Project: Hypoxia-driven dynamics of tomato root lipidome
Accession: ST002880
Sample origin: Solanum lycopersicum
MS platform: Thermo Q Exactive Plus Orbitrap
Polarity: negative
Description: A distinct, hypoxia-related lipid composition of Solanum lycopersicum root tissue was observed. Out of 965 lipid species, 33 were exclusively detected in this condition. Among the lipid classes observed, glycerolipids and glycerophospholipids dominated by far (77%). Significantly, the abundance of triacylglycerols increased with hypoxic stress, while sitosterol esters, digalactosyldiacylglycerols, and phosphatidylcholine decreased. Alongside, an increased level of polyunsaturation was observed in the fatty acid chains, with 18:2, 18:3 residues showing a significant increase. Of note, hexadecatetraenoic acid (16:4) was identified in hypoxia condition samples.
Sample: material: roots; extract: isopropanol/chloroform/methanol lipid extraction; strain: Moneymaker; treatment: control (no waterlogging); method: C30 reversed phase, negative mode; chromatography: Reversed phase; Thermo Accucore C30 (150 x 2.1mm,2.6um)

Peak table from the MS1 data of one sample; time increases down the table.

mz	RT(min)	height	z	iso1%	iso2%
916.7101	21.55	1.7e5	1	60	23
112.9801	21.55	1.7e5	-	-	-
145.9256	21.55	1.5e5	-	-	-
115.9150	21.55	9.6e4	-	-	-
199.8504	21.55	8.2e4	-	-	-
260.8991	21.55	6.9e4	-	-	-
101.9400	21.55	6.5e4	-	-	-
117.9177	21.56	4.1e5	-	-	-
130.9277	21.56	2.4e5	-	-	-
118.9255	21.56	2.4e5	-	-	-
136.8904	21.56	1.9e5	-	-	-
102.9305	21.56	1.1e5	-	-	-
115.9591	21.56	8.4e4	-	-	-
159.0384	21.56	8.2e4	-	-	-
144.9282	21.56	6.9e4	-	-	-
144.9779	21.56	6.5e4	-	-	-
810.5564	21.57	2.0e5	1	61	17
147.9201	21.57	1.2e5	-	-	-
135.8936	21.57	9.8e4	-	-	-
727.6214	21.57	8.9e4	1	40	-
822.6150	21.57	7.9e4	1	54	-
127.0388	21.57	7.3e4	-	-	-
664.6247	21.61	1.1e5	1	56	20
112.9461	21.62	1.5e5	-	-	-
115.8797	21.62	9.0e4	-	-	-
100.9245	21.63	3.4e5	1	12	-
117.9238	21.63	1.4e5	-	-	-
113.0236	21.64	1.7e5	-	-	-
134.9206	21.64	1.5e5	-	-	-
115.9153	21.64	9.0e4	-	-	-
115.9604	21.64	8.5e4	-	-	-
159.0403	21.64	8.4e4	-	-	-
128.9273	21.64	7.5e4	-	-	-
137.0232	21.66	1.1e5	-	-	-
158.9673	21.66	9.1e4	-	-	-
149.9358	21.68	5.1e5	-	-	-
898.6548	21.68	3.3e5	1	58	20
113.0224	21.68	1.6e5	-	-	-
158.9813	21.68	9.6e4	-	-	-
882.6552	21.70	1.7e5	1	34	-
869.6516	21.70	9.2e4	1	72	23
133.9223	21.75	4.7e5	-	-	-
881.6515	21.75	3.0e5	-	-	-
274.8959	21.75	9.9e4	-	-	-
146.9224	21.75	9.8e4	-	-	-
259.9006	21.77	2.2e5	-	-	-
261.9141	21.77	1.0e5	-	-	-
160.9728	21.78	4.8e5	1	4	-
114.9327	21.78	4.4e5	-	-	-
117.9177	21.78	4.3e5	-	-	-
138.0185	21.78	1.8e5	-	-	-
256.9063	21.78	1.2e5	-	-	-
201.8584	21.78	1.1e5	-	-	-
336.8557	21.78	1.1e5	-	-	-
115.8788	21.78	1.0e5	-	-	-
158.9677	21.78	9.7e4	-	-	-
118.9315	21.78	9.6e4	-	-	-
158.9097	21.78	9.6e4	-	-	-
333.8560	21.78	7.9e4	-	-	-
334.8548	21.78	7.3e4	-	-	-
200.8582	21.79	4.2e5	-	-	-
160.9900	21.79	8.7e4	-	-	-
115.9160	21.79	7.6e4	-	-	-
144.9165	21.79	7.6e4	-	-	-
144.8660	21.79	6.6e4	-	-	-
330.8570	21.79	6.4e4	-	-	-
113.0220	21.81	1.2e5	-	-	-
115.9155	21.81	9.0e4	-	-	-
884.6383	21.83	8.1e4	-	-	-
854.6191	21.85	1.2e5	1	61	18
740.6415	21.85	1.1e5	1	51	15
158.9821	21.85	8.4e4	-	-	-
221.8783	21.85	8.3e4	-	-	-
113.9249	21.86	4.8e5	-	-	-
112.9801	21.86	2.0e5	-	-	-
112.9452	21.86	2.0e5	-	-	-
800.6181	21.86	1.8e5	1	45	15
114.9885	21.88	1.5e5	-	-	-
808.6294	21.89	1.1e5	-	-	-
113.0238	21.91	1.7e5	-	-	-
112.9463	21.91	1.5e5	-	-	-
248.9603	21.91	1.7e5	-	-	-
101.6335	21.91	7.2e4	-	-	-
113.0226	21.93	2.1e5	-	-	-
112.9804	21.98	2.0e5	-	-	-
342.8549	21.98	8.2e4	-	-	-
127.0387	21.98	6.4e4	-	-	-
158.9897	21.99	9.4e4	-	-	-
112.9895	21.99	8.1e4	-	-	-
113.0236	22.04	2.2e5	-	-	-
113.9248	22.06	5.3e5	-	-	-
900.7144	22.06	7.6e4	1	49	-
148.9177	22.08	1.0e5	-	-	-
130.9277	22.11	2.2e5	-	-	-
134.9205	22.11	1.1e5	-	-	-
826.6321	22.11	7.5e4	1	63	22
895.6669	22.12	9.2e4	-	-	-
115.9149	22.14	9.4e4	-	-	-
694.6357	22.15	2.3e5	1	49	13
145.9256	22.15	1.4e5	-	-	-
